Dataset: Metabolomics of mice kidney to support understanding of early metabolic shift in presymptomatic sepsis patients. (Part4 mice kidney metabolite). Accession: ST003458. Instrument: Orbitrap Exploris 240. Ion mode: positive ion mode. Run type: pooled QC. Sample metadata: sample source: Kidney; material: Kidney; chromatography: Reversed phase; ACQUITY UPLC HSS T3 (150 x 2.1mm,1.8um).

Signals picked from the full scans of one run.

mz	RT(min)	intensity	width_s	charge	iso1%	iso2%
640.582	6.64	2.0e6	3	2	48	-
216.063	6.64	1.6e6	2	-	-	-
373.245	6.64	1.6e6	3	1	21	-
640.331	6.64	1.5e6	3	2	92	-
693.428	6.64	1.3e6	3	-	-	-
623.842	6.64	1.0e6	5	2	59	-
623.592	6.64	8.0e5	4	2	124	-
831.415	6.64	7.5e5	3	-	-	-
746.468	6.64	6.9e5	3	-	-	-
831.618	6.64	5.6e5	3	-	-	-
395.227	6.64	5.5e5	5	-	-	-
634.945	6.64	4.7e5	3	-	-	-
157.133	6.64	4.6e5	5	-	-	-
845.439	6.64	4.3e5	3	-	-	-
746.803	6.64	4.1e5	3	-	-	-
283.127	6.64	3.9e5	4	-	-	-
831.120	6.64	2.8e5	3	3	93	-
499.274	6.64	2.4e5	3	-	-	-
668.874	6.65	1.7e6	3	2	73	-
675.387	6.65	1.6e6	3	3	117	-
399.128	6.65	1.5e6	3	-	-	-
346.180	6.65	1.4e6	3	-	-	-
334.179	6.65	6.9e5	4	-	-	-
359.229	6.65	5.2e5	3	-	-	-
608.345	6.65	2.6e5	3	-	-	-
328.223	6.66	2.0e6	3	-	-	-
662.347	6.66	1.4e6	3	3	103	-
853.977	6.66	1.2e6	3	-	-	-
516.339	6.66	1.2e6	3	-	-	-
663.328	6.66	1.1e6	4	2	88	-
612.312	6.66	9.6e5	3	3	113	-
754.918	6.66	9.5e5	3	2	77	-
665.359	6.66	9.5e5	2	-	-	-
642.372	6.66	8.0e5	3	-	-	-
318.202	6.66	7.9e5	2	-	-	-
708.740	6.66	6.0e5	3	3	115	-
529.981	6.66	5.9e5	3	3	104	-
596.327	6.66	5.3e5	5	2	85	-
281.099	6.66	4.3e5	2	-	-	-
413.276	6.66	4.0e5	4	-	-	-
705.364	6.66	3.6e5	5	-	-	-
340.184	6.66	2.8e5	4	-	-	-
350.206	6.66	2.4e5	5	-	-	-
240.096	6.67	2.1e6	3	-	-	-
375.203	6.67	2.0e6	3	1	23	-
338.205	6.67	1.6e6	5	1	18	-
382.245	6.67	1.4e6	3	-	-	-
203.139	6.67	1.1e6	3	-	-	-
906.974	6.67	1.1e6	3	2	103	-
290.150	6.67	9.6e5	3	-	-	-
486.292	6.67	5.4e5	3	-	-	-
225.121	6.67	5.3e5	4	-	-	-
699.352	6.67	5.0e5	3	-	-	-
508.275	6.67	3.3e5	3	-	-	-
553.640	6.67	3.1e5	3	-	-	-
918.466	6.67	2.7e5	3	-	-	-
799.925	6.67	2.4e5	3	-	-	-
534.309	6.68	1.4e6	3	2	47	-
825.954	6.68	1.0e6	3	2	84	-
814.181	6.68	8.7e5	2	-	-	-
463.751	6.68	7.3e5	3	-	-	-
715.925	6.68	7.0e5	3	2	69	-
734.432	6.68	6.7e5	3	-	-	-
560.402	6.68	6.1e5	3	-	-	-
601.356	6.68	6.1e5	4	2	76	-
346.197	6.68	4.3e5	4	-	-	-
276.126	6.68	4.1e5	3	-	-	-
720.397	6.68	3.6e5	3	-	-	-
435.272	6.68	3.2e5	6	-	-	-
711.926	6.69	2.0e6	3	2	73	-
172.097	6.69	1.8e6	3	-	-	-
239.137	6.69	1.6e6	3	-	-	-
609.657	6.69	1.3e6	3	3	89	-
588.055	6.69	9.4e5	3	2	75	-
813.930	6.69	8.6e5	2	-	-	-
671.050	6.69	7.9e5	2	3	92	-
794.382	6.69	7.7e5	3	3	115	-
630.360	6.69	6.8e5	3	2	68	-
648.366	6.69	5.1e5	3	-	-	-
360.213	6.69	4.9e5	3	-	-	-
599.652	6.69	4.7e5	4	-	-	-
199.180	6.69	4.5e5	5	-	-	-
185.128	6.69	4.2e5	3	-	-	-
460.277	6.69	4.0e5	3	-	-	-
264.143	6.69	3.9e5	3	-	-	-
716.362	6.69	3.3e5	4	-	-	-
804.413	6.70	1.7e6	3	2	67	-
674.051	6.70	1.6e6	3	3	108	-
596.290	6.70	1.4e6	3	-	-	-
224.084	6.70	1.4e6	3	-	-	-
375.130	6.70	1.3e6	3	-	-	-
594.312	6.70	1.2e6	3	2	61	-
804.164	6.70	1.1e6	3	2	112	-
783.737	6.70	1.1e6	3	3	125	-
588.306	6.70	1.0e6	3	2	49	-
596.039	6.70	7.7e5	3	2	80	-
391.201	6.70	6.9e5	3	-	-	-
505.791	6.70	6.7e5	3	2	53	-
397.112	6.70	6.2e5	3	-	-	-
506.041	6.70	6.2e5	3	-	-	-
